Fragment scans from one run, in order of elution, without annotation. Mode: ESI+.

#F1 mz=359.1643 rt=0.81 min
Mz 136.0757 Int 100 / Mz 119.0497 Int 11 / Mz 265.1188 Int 11 / Mz 91.0555 Int 11 / Mz 158.0913 Int 10 / Mz 175.1183 Int 10 / Mz 245.1254 Int 7 / Mz 137.0775 Int 7 / Mz 110.0715 Int 5 / Mz 247.1077 Int 5 / Mz 201.1224 Int 4 / Mz 262.1521 Int 4 / Mz 115.0870 Int 3 / Mz 70.0694 Int 3 / Mz 202.0895 Int 3 / Mz 129.1022 Int 3 / Mz 130.0630 Int 3 / Mz 220.0968 Int 3 / Mz 147.0459 Int 3 / Mz 130.0933 Int 2 / Mz 84.0446 Int 2 / Mz 107.0485 Int 2 / Mz 120.0494 Int 2 / Mz 112.0881 Int 2 / Mz 86.0967 Int 2 / Mz 147.1124 Int 2 / Mz 178.0877 Int 2 / Mz 116.0713 Int 2

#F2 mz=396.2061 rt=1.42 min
Mz 120.0810 Int 100 / Mz 298.1017 Int 13 / Mz 131.0827 Int 12 / Mz 121.0844 Int 9 / Mz 136.0741 Int 7 / Mz 237.1257 Int 6 / Mz 130.0850 Int 6 / Mz 231.0961 Int 6 / Mz 249.1178 Int 5 / Mz 113.0702 Int 5 / Mz 86.0980 Int 5 / Mz 102.0558 Int 5 / Mz 129.1031 Int 5 / Mz 132.0808 Int 4 / Mz 103.0529 Int 4 / Mz 213.0815 Int 4 / Mz 217.1326 Int 4 / Mz 218.1464 Int 4 / Mz 186.0907 Int 4 / Mz 199.0912 Int 4 / Mz 221.1277 Int 4 / Mz 169.1339 Int 3

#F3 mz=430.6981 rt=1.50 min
Mz 136.0747 Int 100 / Mz 110.0718 Int 27 / Mz 309.1320 Int 25 / Mz 195.0852 Int 21 / Mz 252.1080 Int 16 / Mz 380.1646 Int 16 / Mz 119.0502 Int 15 / Mz 422.2146 Int 14 / Mz 140.0697 Int 14 / Mz 86.0973 Int 13 / Mz 337.1992 Int 11 / Mz 147.0786 Int 10 / Mz 137.0759 Int 10 / Mz 234.0931 Int 8 / Mz 167.0921 Int 8 / Mz 187.1029 Int 7 / Mz 84.0446 Int 7 / Mz 352.1749 Int 7 / Mz 150.0643 Int 7 / Mz 155.0800 Int 7 / Mz 224.1149 Int 6 / Mz 215.1421 Int 5 / Mz 248.1066 Int 5 / Mz 228.1291 Int 5 / Mz 242.1305 Int 5 / Mz 91.0550 Int 5 / Mz 281.1413 Int 5 / Mz 194.0932 Int 5

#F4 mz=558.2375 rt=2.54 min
Mz 187.1079 Int 100 / Mz 217.0814 Int 26 / Mz 110.0711 Int 23 / Mz 189.0862 Int 20 / Mz 253.0930 Int 16 / Mz 188.1104 Int 11 / Mz 382.1357 Int 10 / Mz 70.0661 Int 9 / Mz 336.1292 Int 7 / Mz 554.2548 Int 7 / Mz 267.1059 Int 7 / Mz 354.1416 Int 7 / Mz 483.1842 Int 6 / Mz 316.1482 Int 6 / Mz 136.0749 Int 6 / Mz 364.1256 Int 6 / Mz 104.0534 Int 6 / Mz 227.1011 Int 5 / Mz 481.2046 Int 5 / Mz 366.1762 Int 5 / Mz 254.0935 Int 5 / Mz 171.0764 Int 4 / Mz 126.0531 Int 4 / Mz 465.1751 Int 4 / Mz 326.1495 Int 4 / Mz 249.0977 Int 4 / Mz 229.1191 Int 3 / Mz 383.1363 Int 3

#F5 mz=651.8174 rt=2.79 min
Mz 214.1181 Int 100 / Mz 244.1635 Int 65 / Mz 169.0985 Int 64 / Mz 416.2619 Int 62 / Mz 602.3228 Int 61 / Mz 186.1245 Int 58 / Mz 446.1520 Int 57 / Mz 332.1082 Int 55 / Mz 197.0907 Int 54 / Mz 232.1420 Int 50 / Mz 399.1507 Int 49 / Mz 202.0832 Int 48 / Mz 545.2194 Int 47 / Mz 175.1180 Int 46 / Mz 317.1094 Int 43 / Mz 203.0629 Int 42 / Mz 201.0864 Int 39 / Mz 244.0907 Int 38 / Mz 174.0867 Int 36 / Mz 527.2159 Int 34 / Mz 245.0759 Int 29 / Mz 183.1121 Int 27 / Mz 651.8134 Int 27 / Mz 528.1936 Int 26 / Mz 429.1322 Int 25 / Mz 277.1223 Int 25 / Mz 345.2272 Int 25 / Mz 416.1796 Int 25

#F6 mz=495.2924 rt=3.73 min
Mz 120.0808 Int 100 / Mz 219.1489 Int 37 / Mz 357.1763 Int 20 / Mz 175.1194 Int 19 / Mz 86.0972 Int 19 / Mz 244.0925 Int 18 / Mz 233.1653 Int 17 / Mz 243.1351 Int 17 / Mz 215.1389 Int 15 / Mz 186.1232 Int 14 / Mz 121.0845 Int 14 / Mz 271.1771 Int 14 / Mz 72.0824 Int 13 / Mz 165.0904 Int 12 / Mz 247.1437 Int 11 / Mz 159.0894 Int 8 / Mz 207.1123 Int 8 / Mz 288.2030 Int 8 / Mz 261.1586 Int 7 / Mz 358.1783 Int 7 / Mz 158.0937 Int 7 / Mz 220.1538 Int 6 / Mz 214.1147 Int 6 / Mz 136.0763 Int 5 / Mz 343.1602 Int 5 / Mz 226.0827 Int 5 / Mz 456.2435 Int 5 / Mz 187.1446 Int 5

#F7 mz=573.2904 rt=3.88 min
Mz 215.1384 Int 100 / Mz 217.1366 Int 60 / Mz 245.1308 Int 24 / Mz 328.2223 Int 14 / Mz 216.1426 Int 11 / Mz 86.0980 Int 8 / Mz 172.1155 Int 7 / Mz 218.1384 Int 7 / Mz 211.1437 Int 6 / Mz 169.1346 Int 5 / Mz 246.1336 Int 4 / Mz 229.1547 Int 4 / Mz 136.0751 Int 4 / Mz 201.1200 Int 3 / Mz 183.1480 Int 3 / Mz 219.1342 Int 3 / Mz 358.2144 Int 3 / Mz 197.1272 Int 3 / Mz 244.0930 Int 3 / Mz 120.0803 Int 3 / Mz 70.0675 Int 3 / Mz 199.1809 Int 3 / Mz 173.1263 Int 3 / Mz 143.1178 Int 3 / Mz 129.1021 Int 3 / Mz 127.0878 Int 3 / Mz 263.1385 Int 2 / Mz 270.1089 Int 2

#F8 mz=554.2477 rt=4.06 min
Mz 552.2283 Int 100 / Mz 554.2451 Int 44 / Mz 120.0820 Int 29 / Mz 229.1543 Int 28 / Mz 277.1179 Int 21 / Mz 534.2178 Int 17 / Mz 249.1243 Int 16 / Mz 536.2380 Int 15 / Mz 127.0870 Int 13 / Mz 215.1373 Int 10 / Mz 213.1604 Int 10 / Mz 211.1439 Int 9 / Mz 86.0969 Int 9 / Mz 537.2380 Int 7 / Mz 159.0961 Int 7 / Mz 185.1651 Int 7 / Mz 279.1700 Int 7 / Mz 197.1282 Int 7 / Mz 282.0297 Int 6 / Mz 227.1743 Int 5 / Mz 136.0739 Int 5 / Mz 70.0657 Int 5 / Mz 259.1629 Int 5 / Mz 258.1581 Int 5 / Mz 287.1613 Int 5 / Mz 173.1288 Int 5 / Mz 166.0872 Int 4 / Mz 160.0942 Int 4

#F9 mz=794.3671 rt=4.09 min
Mz 173.0911 Int 100 / Mz 717.3351 Int 33 / Mz 195.0884 Int 20 / Mz 570.2664 Int 15 / Mz 174.0959 Int 15 / Mz 304.1316 Int 15 / Mz 423.2017 Int 14 / Mz 120.0810 Int 13 / Mz 718.3406 Int 12 / Mz 104.0533 Int 12 / Mz 642.8024 Int 12 / Mz 571.2707 Int 11 / Mz 536.2648 Int 11 / Mz 493.2341 Int 11 / Mz 308.1696 Int 11 / Mz 521.7368 Int 10 / Mz 86.0989 Int 10 / Mz 689.3423 Int 9 / Mz 167.0947 Int 9 / Mz 542.2729 Int 8 / Mz 478.2681 Int 8 / Mz 326.1403 Int 8 / Mz 568.2667 Int 7 / Mz 643.3024 Int 7 / Mz 537.2695 Int 7 / Mz 279.1313 Int 7 / Mz 439.2318 Int 7 / Mz 411.2245 Int 7

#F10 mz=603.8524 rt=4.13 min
Mz 603.8519 Int 100 / Mz 86.0979 Int 12 / Mz 120.0815 Int 10 / Mz 270.1063 Int 8 / Mz 229.1542 Int 6 / Mz 237.1241 Int 5 / Mz 595.3428 Int 5 / Mz 70.0665 Int 4 / Mz 538.7921 Int 4 / Mz 235.1187 Int 4 / Mz 215.1396 Int 4 / Mz 589.8572 Int 4 / Mz 155.0799 Int 4 / Mz 341.1840 Int 4 / Mz 433.2588 Int 3 / Mz 590.3540 Int 3 / Mz 227.1776 Int 3 / Mz 127.0856 Int 3 / Mz 129.1056 Int 3 / Mz 369.1784 Int 3 / Mz 136.0784 Int 3 / Mz 147.1151 Int 3 / Mz 159.0942 Int 3 / Mz 243.1316 Int 3 / Mz 201.1237 Int 3 / Mz 552.2282 Int 2 / Mz 269.1316 Int 2 / Mz 425.2246 Int 2

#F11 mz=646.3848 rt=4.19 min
Mz 215.1390 Int 100 / Mz 227.1745 Int 29 / Mz 199.1804 Int 21 / Mz 497.2367 Int 16 / Mz 155.0809 Int 12 / Mz 286.1745 Int 12 / Mz 568.2728 Int 11 / Mz 216.1436 Int 11 / Mz 268.1663 Int 10 / Mz 382.2076 Int 10 / Mz 301.1152 Int 8 / Mz 86.0970 Int 6 / Mz 540.2753 Int 6 / Mz 551.2540 Int 5 / Mz 141.1022 Int 5 / Mz 200.1832 Int 5 / Mz 451.2314 Int 5 / Mz 169.0968 Int 4 / Mz 240.1689 Int 4 / Mz 228.1787 Int 4 / Mz 498.2396 Int 4 / Mz 400.1817 Int 4 / Mz 479.2246 Int 4 / Mz 494.3347 Int 4 / Mz 471.2210 Int 3 / Mz 70.0662 Int 3 / Mz 569.2811 Int 3 / Mz 230.0765 Int 3

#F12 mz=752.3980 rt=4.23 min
Mz 187.1437 Int 100 / Mz 217.1181 Int 73 / Mz 129.1011 Int 24 / Mz 215.1405 Int 22 / Mz 345.2122 Int 17 / Mz 330.1670 Int 16 / Mz 159.0922 Int 16 / Mz 431.2125 Int 11 / Mz 299.1675 Int 10 / Mz 334.1760 Int 10 / Mz 589.3022 Int 9 / Mz 413.1991 Int 9 / Mz 403.1598 Int 9 / Mz 242.1837 Int 8 / Mz 86.0977 Int 8 / Mz 288.1332 Int 7 / Mz 120.0798 Int 7 / Mz 229.1161 Int 7 / Mz 385.1512 Int 6 / Mz 430.2126 Int 6 / Mz 317.1289 Int 6 / Mz 628.4069 Int 6 / Mz 186.0885 Int 6 / Mz 318.1241 Int 5 / Mz 188.1474 Int 5 / Mz 599.2870 Int 5 / Mz 432.2196 Int 5 / Mz 503.2017 Int 5

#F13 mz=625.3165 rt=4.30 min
Mz 622.0290 Int 100 / Mz 623.0322 Int 27 / Mz 540.0061 Int 11 / Mz 477.9899 Int 6 / Mz 558.0165 Int 5 / Mz 393.9712 Int 3 / Mz 475.9928 Int 2 / Mz 455.9876 Int 2 / Mz 541.0082 Int 2 / Mz 413.9767 Int 2 / Mz 415.9734 Int 2 / Mz 331.9542 Int 2 / Mz 351.9599 Int 1

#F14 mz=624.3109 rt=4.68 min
Mz 622.0292 Int 100 / Mz 540.0060 Int 10 / Mz 477.9899 Int 4 / Mz 558.0168 Int 4 / Mz 475.9944 Int 2 / Mz 247.1107 Int 2 / Mz 393.9709 Int 2 / Mz 455.9878 Int 2 / Mz 415.9731 Int 1 / Mz 413.9769 Int 1 / Mz 541.0092 Int 1

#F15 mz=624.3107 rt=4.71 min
Mz 622.0292 Int 100 / Mz 540.0062 Int 11 / Mz 477.9895 Int 4 / Mz 558.0177 Int 4 / Mz 475.9928 Int 3 / Mz 393.9699 Int 2 / Mz 455.9868 Int 2 / Mz 247.1104 Int 2 / Mz 413.9779 Int 2 / Mz 415.9716 Int 2 / Mz 541.0089 Int 2 / Mz 331.9534 Int 1

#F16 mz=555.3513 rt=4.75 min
Mz 357.2792 Int 100 / Mz 358.2823 Int 30 / Mz 161.1336 Int 18 / Mz 215.1797 Int 9 / Mz 175.1463 Int 9 / Mz 221.1545 Int 9 / Mz 275.2032 Int 7 / Mz 339.2635 Int 7 / Mz 247.1682 Int 6 / Mz 195.1330 Int 6 / Mz 243.2134 Int 6 / Mz 261.1890 Int 5 / Mz 135.1186 Int 5 / Mz 107.0871 Int 5 / Mz 149.1322 Int 5 / Mz 147.1130 Int 5 / Mz 81.0716 Int 4 / Mz 207.1407 Int 4 / Mz 187.1459 Int 4 / Mz 222.1564 Int 4 / Mz 321.2605 Int 4 / Mz 151.1103 Int 4 / Mz 201.1599 Int 3 / Mz 301.2207 Int 3 / Mz 162.1364 Int 3 / Mz 289.2244 Int 3 / Mz 163.1467 Int 3 / Mz 223.1671 Int 3

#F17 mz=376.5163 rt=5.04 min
Mz 165.0183 Int 100 / Mz 273.0770 Int 15 / Mz 200.1485 Int 12 / Mz 153.0187 Int 10 / Mz 183.0284 Int 9 / Mz 285.0742 Int 9 / Mz 346.2316 Int 7 / Mz 166.0236 Int 6 / Mz 107.0495 Int 5 / Mz 201.1513 Int 5

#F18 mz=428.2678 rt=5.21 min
Mz 355.2634 Int 100 / Mz 356.2671 Int 25 / Mz 411.2201 Int 16 / Mz 213.1635 Int 7 / Mz 245.1539 Int 7 / Mz 147.1161 Int 6 / Mz 199.1481 Int 5 / Mz 373.2762 Int 5 / Mz 159.1175 Int 5 / Mz 357.2701 Int 4 / Mz 337.2531 Int 4 / Mz 412.2242 Int 4 / Mz 227.1798 Int 4 / Mz 254.2033 Int 4 / Mz 393.2099 Int 4 / Mz 145.1010 Int 4 / Mz 247.1699 Int 3 / Mz 319.2420 Int 3 / Mz 241.1955 Int 3 / Mz 261.1842 Int 3 / Mz 173.1333 Int 3 / Mz 161.1315 Int 3 / Mz 185.1318 Int 3 / Mz 255.2101 Int 3 / Mz 273.1847 Int 2 / Mz 227.1435 Int 2 / Mz 259.1675 Int 2 / Mz 133.1014 Int 2

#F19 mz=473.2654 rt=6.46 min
Mz 433.2328 Int 100 / Mz 313.2730 Int 35 / Mz 449.2003 Int 14 / Mz 120.9661 Int 10 / Mz 467.2112 Int 10 / Mz 434.2404 Int 9 / Mz 308.9528 Int 8 / Mz 415.2236 Int 7 / Mz 194.9983 Int 6 / Mz 176.9937 Int 6 / Mz 228.9789 Int 6 / Mz 154.9376 Int 5 / Mz 353.2609 Int 5 / Mz 326.9576 Int 5

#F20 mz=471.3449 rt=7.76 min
Mz 471.3463 Int 100 / Mz 321.2772 Int 8 / Mz 151.0771 Int 5 / Mz 253.1599 Int 3

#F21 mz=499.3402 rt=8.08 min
Mz 499.3389 Int 100 / Mz 497.2685 Int 5 / Mz 465.2379 Int 3 / Mz 481.3331 Int 2 / Mz 156.9637 Int 1 / Mz 497.3202 Int 1 / Mz 319.1913 Int 1

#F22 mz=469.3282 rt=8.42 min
Mz 469.3278 Int 100 / Mz 319.2621 Int 31 / Mz 172.0502 Int 14 / Mz 187.0345 Int 13 / Mz 320.2664 Int 7 / Mz 173.0556 Int 6 / Mz 213.0860 Int 5

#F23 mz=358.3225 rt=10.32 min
Mz 219.1749 Int 100 / Mz 343.3008 Int 20 / Mz 203.1421 Int 15 / Mz 273.2200 Int 14 / Mz 220.1763 Int 11 / Mz 161.0967 Int 9 / Mz 217.1600 Int 6 / Mz 115.9633 Int 6 / Mz 205.1561 Int 5

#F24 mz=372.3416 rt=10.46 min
Mz 233.1898 Int 100 / Mz 217.1593 Int 31 / Mz 234.1940 Int 21 / Mz 175.1135 Int 4 / Mz 177.1287 Int 4

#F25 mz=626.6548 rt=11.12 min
Mz 623.0317 Int 100 / Mz 624.0339 Int 58 / Mz 541.0098 Int 17 / Mz 625.0372 Int 9 / Mz 559.0226 Int 8 / Mz 542.0117 Int 6 / Mz 190.9010 Int 6 / Mz 478.9897 Int 5 / Mz 331.9580 Int 5 / Mz 477.9928 Int 4 / Mz 539.9988 Int 3 / Mz 414.9711 Int 3 / Mz 416.9720 Int 3 / Mz 394.9749 Int 3 / Mz 352.9589 Int 3 / Mz 415.9586 Int 3 / Mz 560.0239 Int 3 / Mz 353.9577 Int 3 / Mz 622.0225 Int 3 / Mz 476.9947 Int 3 / Mz 479.9939 Int 2

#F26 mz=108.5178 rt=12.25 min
Mz 57.9379 Int 100 / Mz 97.0103 Int 89 / Mz 88.0047 Int 68 / Mz 101.9490 Int 65 / Mz 106.0145 Int 50 / Mz 102.9563 Int 27 / Mz 99.9484 Int 25 / Mz 72.9380 Int 20 / Mz 74.9393 Int 13 / Mz 90.9496 Int 10 / Mz 92.9488 Int 9 / Mz 93.9573 Int 8

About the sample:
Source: Mus musculus
Instrument: impact
Sample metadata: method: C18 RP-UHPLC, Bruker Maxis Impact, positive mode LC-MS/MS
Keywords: GNPS, Metabolomics, mus musculus
Repository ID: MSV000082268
